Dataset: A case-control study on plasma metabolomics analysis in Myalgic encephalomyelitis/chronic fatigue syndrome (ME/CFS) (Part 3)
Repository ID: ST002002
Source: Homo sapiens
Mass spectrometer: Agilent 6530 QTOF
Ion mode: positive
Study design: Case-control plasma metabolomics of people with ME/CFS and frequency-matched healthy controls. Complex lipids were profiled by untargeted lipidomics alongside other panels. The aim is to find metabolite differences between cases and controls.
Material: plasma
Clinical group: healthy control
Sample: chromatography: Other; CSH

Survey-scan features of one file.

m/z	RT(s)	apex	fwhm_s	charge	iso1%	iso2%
846.753	605	8.4e5	7	1	59	20
872.768	608	3.3e6	6	1	64	22
942.847	608	6.6e5	6	1	66	25
877.725	608	2.1e5	7	1	60	20
956.862	608	1.5e5	7	1	67	24
928.826	608	4.8e4	6	1	65	-
914.810	608	3.1e4	8	1	59	-
972.806	608	1.8e4	6	1	67	59
913.795	608	1.5e4	6	-	-	-
893.702	608	1.5e4	6	-	-	-
935.684	608	1.3e4	7	1	76	49
884.768	610	1.7e4	20	1	67	-
898.784	610	9.5e5	6	1	69	26
968.862	610	1.6e5	8	1	72	28
903.743	610	6.2e4	8	-	-	-
982.877	610	3.8e4	17	1	84	31
954.840	610	1.6e4	12	1	67	-
690.617	611	1.1e6	6	1	50	14
369.350	611	8.1e5	6	1	29	5
993.866	611	3.1e4	7	-	-	-
922.784	611	3.0e5	6	1	70	-
695.573	611	1.3e5	6	1	53	15
673.591	611	3.6e4	6	1	61	19
809.741	611	1.9e4	6	-	-	-
717.630	611	1.9e4	7	1	54	-
910.784	611	1.9e4	8	1	68	31
992.862	613	4.6e4	6	-	-	-
808.738	613	3.3e4	6	-	-	-
774.711	613	2.2e4	9	1	67	24
760.694	613	1.9e4	9	1	62	20
948.800	613	7.9e4	7	1	81	-
834.753	613	7.7e4	7	1	63	21
927.754	613	2.3e4	5	-	-	-
492.403	613	2.1e4	90	-	-	-
367.267	613	1.8e4	48	-	-	-
928.796	613	1.7e4	2	-	-	-
1006.876	614	1.5e4	7	1	74	-
905.826	614	2.0e4	6	1	38	-
1018.877	615	1.6e4	8	1	62	-
227.205	615	5.9e4	10	1	16	-
425.197	617	1.9e4	8	1	18	-
225.208	617	1.9e5	9	1	14	-
239.224	617	6.1e4	9	1	17	39
439.212	618	1.5e4	8	1	21	-
860.769	619	1.4e5	7	1	61	20
930.844	619	6.3e4	6	1	64	-
131.162	619	4.8e4	433	-	-	-
865.726	619	1.5e4	7	1	75	-
888.790	619	1.9e4	9	-	-	-
640.602	621	3.5e4	5	1	45	16
1008.892	621	2.5e4	5	1	78	33
301.141	621	1.8e4	12	-	-	-
366.263	621	6.5e4	48	-	-	-
994.878	621	6.3e4	8	1	70	31
380.278	621	1.3e4	53	-	-	-
898.785	622	5.3e5	6	1	66	-
886.784	622	7.5e4	7	1	70	-
903.741	622	4.8e4	5	1	71	-
951.817	622	4.5e4	16	-	-	-
479.391	622	3.7e4	33	-	-	-
929.759	622	3.4e4	9	-	-	-
925.804	622	2.8e5	10	-	-	-
736.696	623	2.9e4	7	1	61	21
924.801	624	3.9e5	10	-	-	-
279.158	624	1.9e5	9	1	19	3
391.284	624	1.5e5	8	-	-	-
205.085	624	7.3e4	9	1	15	-
673.580	624	5.3e4	6	-	-	-
950.816	624	4.7e4	21	-	-	-
750.711	624	2.6e4	6	1	55	17
866.815	624	2.2e4	6	1	64	23
930.776	624	2.0e4	3	-	-	-
722.680	624	1.3e4	7	1	54	-
650.595	624	2.6e4	6	-	-	-
737.696	624	1.7e4	4	1	34	12
670.631	624	1.6e4	6	-	-	-
687.548	624	1.3e4	6	1	46	23
666.617	626	5.0e6	6	1	54	14
369.350	626	2.8e6	6	1	31	5
822.754	626	9.0e5	6	1	56	-
671.574	626	4.1e5	6	1	52	-
892.832	626	1.4e5	6	1	66	22
1320.155	626	1.2e5	6	1	102	52
796.739	626	1.2e5	6	1	57	17
1017.935	626	9.0e4	6	1	80	34
149.023	626	6.2e4	9	1	10	-
827.710	626	5.7e4	5	1	59	19
649.592	626	4.9e4	6	-	-	-
392.287	626	4.6e4	8	-	-	-
825.764	626	3.7e4	6	1	20	-
906.845	626	3.1e4	5	1	66	-
729.532	626	1.9e4	6	1	64	51
864.793	626	1.3e4	6	-	-	-
824.761	627	1.6e5	6	-	-	-
848.770	628	2.1e6	7	1	61	20
853.727	628	1.1e5	6	1	58	19
693.634	628	7.6e4	6	1	37	11
890.810	628	2.3e4	7	1	51	-
889.796	628	1.6e4	8	-	-	-
692.634	628	9.5e4	5	-	-	-
